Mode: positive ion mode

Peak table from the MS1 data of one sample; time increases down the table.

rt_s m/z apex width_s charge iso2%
123 274.965 4.1e3 14 - -
123 255.598 7.3e3 2 - -
123 247.128 3.8e3 2 - -
123 258.130 3.6e3 14 - -
123 137.046 3.4e3 3 - -
124 257.979 1.1e4 16 - -
124 358.693 4.7e3 2 - -
124 185.022 1.3e4 36 - -
124 295.128 1.0e4 2 - -
124 276.181 3.8e3 2 - -
124 446.905 3.6e3 2 3 -
125 236.986 3.0e3 2 - -
125 360.201 1.8e4 2 3 -
125 318.167 6.7e3 2 2 -
125 539.796 4.2e3 2 2 -
125 218.151 4.2e3 3 - -
125 395.907 3.7e3 2 - -
125 360.868 3.1e3 3 - -
125 469.724 3.1e3 2 - -
126 118.122 6.4e3 22 - -
126 387.668 3.6e3 2 2 -
126 302.195 3.1e3 2 - -
126 271.920 3.4e3 8 - -
126 282.903 2.9e3 7 - -
126 383.026 2.9e3 2 - -
127 195.123 7.9e3 2 - -
127 221.656 5.6e3 1 - -
127 220.117 1.7e4 1 - -
127 233.077 6.3e3 2 - -
127 279.670 4.2e3 2 - -
127 271.916 3.5e3 6 - -
127 449.206 3.0e3 2 - -
128 239.969 6.5e3 6 - -
128 334.112 3.2e3 2 - -
129 300.690 5.4e3 2 - -
129 409.170 4.5e3 2 2 -
129 406.202 4.1e3 2 - -
129 578.303 3.1e3 2 - -
129 424.194 1.1e4 3 2 -
129 450.262 8.0e3 2 2 -
129 279.092 6.2e3 8 - -
129 413.206 3.5e3 2 2 -
129 803.411 2.9e3 2 - -
129 247.128 1.9e4 2 - -
129 461.250 6.1e3 2 2 -
129 201.124 3.7e3 3 - -
129 236.992 3.0e3 3 - -
129 258.133 3.0e3 6 - -
130 365.726 5.2e3 2 - -
130 416.288 4.6e3 2 - -
130 635.801 4.4e3 2 2 -
130 431.534 5.8e3 2 3 -
130 390.209 5.2e3 3 - -
130 282.907 3.2e3 6 - -
131 243.133 4.2e3 2 - -
131 390.539 3.2e3 2 3 -
131 139.018 1.3e4 123 - -
131 329.197 3.4e3 3 2 -
131 489.273 3.2e3 2 - -
131 408.884 1.2e4 2 3 -
131 349.145 5.4e3 2 2 -
132 612.817 3.7e3 2 2 -
132 312.191 3.6e3 3 - -
132 659.329 3.3e3 2 - -
132 343.127 3.3e3 2 2 -
132 207.110 1.0e4 2 1 -
132 185.127 3.0e3 2 - -
132 389.238 4.5e3 2 - -
132 257.975 1.0e4 8 - -
132 516.764 3.1e3 3 - -
133 433.561 3.1e3 2 3 -
133 70.012 6.1e3 84 - -
133 173.081 3.7e3 3 - -
133 646.318 3.1e3 3 2 -
133 593.327 1.1e4 2 1 -
133 334.159 8.1e3 2 1 -
133 482.757 7.7e3 2 2 -
133 446.260 7.2e3 2 - -
133 316.142 6.8e3 2 2 -
133 403.560 4.6e3 2 3 -
133 373.207 3.6e3 2 - -
134 630.350 5.6e3 3 1 -
134 195.063 3.7e3 2 - -
134 372.707 3.7e3 2 - -
134 258.130 3.2e3 10 - -
134 271.916 3.2e3 2 - -
134 517.259 1.4e4 2 1 -
134 384.184 1.3e4 2 1 -
134 729.411 1.2e4 2 1 -
134 472.756 7.1e3 2 2 -
134 630.342 5.5e3 3 1 -
134 256.459 4.2e3 2 3 -
134 356.206 3.7e3 3 2 -
134 527.247 3.1e3 3 - -
134 302.685 4.7e3 2 - -
135 169.046 7.5e3 125 - -
135 485.359 5.8e3 2 1 -
135 420.257 3.3e3 2 - -
135 257.979 1.0e4 14 - -
135 202.013 6.3e3 115 - -
135 305.104 4.7e3 2 2 -
135 505.724 3.0e3 2 - -
136 586.339 6.8e3 2 2 -
136 266.648 4.6e3 2 - -
136 532.286 4.2e3 2 - -
136 480.259 3.2e3 3 2 -
136 142.976 1.4e4 24 - -
136 229.155 1.1e4 3 - -
136 239.966 7.7e3 11 - -
136 270.195 5.1e3 2 - -
136 545.287 4.0e3 2 1 -
136 328.688 4.0e3 3 2 -
136 515.739 3.0e3 2 - -
136 229.152 1.0e4 3 - -
137 476.758 7.6e3 3 - -
137 279.096 6.2e3 2 - -
137 462.221 5.3e3 3 - -
137 318.173 4.7e3 3 3 -
137 475.749 3.3e3 2 2 -
137 282.907 3.1e3 4 - -
137 383.560 3.1e3 2 3 -
137 181.071 2.9e3 2 - -
137 272.933 7.1e3 8 - -
137 454.739 4.7e3 2 2 -
137 463.234 3.0e3 1 3 -
138 340.683 1.1e4 3 2 -
138 446.260 6.1e3 4 - -
138 500.922 4.8e3 3 3 -
138 658.276 4.1e3 2 2 -
138 675.298 3.9e3 3 2 -
138 359.656 3.6e3 4 2 -
138 560.774 3.3e3 2 - -
138 636.296 1.8e4 3 2 -
138 647.285 1.1e4 2 2 -
138 239.149 1.1e4 3 - -
138 439.188 5.2e3 3 3 -
138 655.269 4.3e3 2 2 -
138 686.776 3.8e3 2 2 -
138 201.111 3.5e3 2 - -
138 625.305 3.5e3 2 2 -
138 680.360 3.3e3 6 - -
138 644.273 3.2e3 2 2 -
138 503.620 3.2e3 2 3 -
138 464.268 2.9e3 2 - -
138 136.062 1.4e4 5 1 -
138 320.078 7.1e3 3 - -
138 561.816 7.0e3 2 - -
138 561.566 6.5e3 2 2 -
138 588.570 4.1e3 2 2 -
138 382.206 3.7e3 3 - -
138 353.218 3.5e3 4 - -
138 748.411 3.3e3 3 3 -
138 365.208 2.9e3 2 - -
138 544.057 8.8e3 2 - -
138 543.804 7.0e3 2 2 -
138 477.255 5.6e3 4 3 -
138 571.057 5.1e3 2 2 -
138 571.308 4.9e3 3 - -
138 588.815 4.6e3 3 - -
138 724.735 4.4e3 3 3 -
138 231.907 4.3e3 2 - -
138 570.808 3.0e3 2 1 -
139 330.202 1.3e4 3 1 -
139 375.186 4.3e3 3 - -
139 569.320 7.3e3 2 - -
139 569.069 6.3e3 2 2 -
139 551.559 5.3e3 3 - -
139 551.308 4.6e3 3 2 -
139 494.259 3.7e3 3 2 -
139 735.073 3.4e3 2 3 -
139 334.138 2.9e3 2 - -
140 346.221 1.4e4 2 - -
140 348.176 5.7e3 3 - -
140 589.299 5.5e3 2 2 -
140 243.682 8.4e3 2 - -
140 229.155 7.2e3 3 - -
140 284.071 6.8e3 3 - -
140 434.571 3.6e3 3 3 -
140 311.028 3.0e3 2 - -
140 159.092 2.3e4 2 - -
140 143.073 2.3e4 1 - -
140 188.318 2.2e4 2 - -
140 132.081 1.9e4 2 1 -
140 117.057 1.8e4 2 - -
140 227.078 1.6e4 2 1 -
140 115.054 1.6e4 2 - -
140 142.065 1.2e4 2 - -
140 243.044 9.9e3 2 - -
140 306.038 9.4e3 2 - -
140 373.001 8.7e3 2 - -
140 145.084 7.2e3 2 - -
140 302.080 7.2e3 3 - -
140 447.129 7.1e3 2 - -
140 160.076 5.0e3 2 - -
140 548.936 4.3e3 2 3 -
140 329.194 4.1e3 2 3 -
140 341.013 3.7e3 2 - -
140 391.013 3.7e3 2 - -
140 193.520 3.4e3 2 - -
140 302.194 3.3e3 4 - -
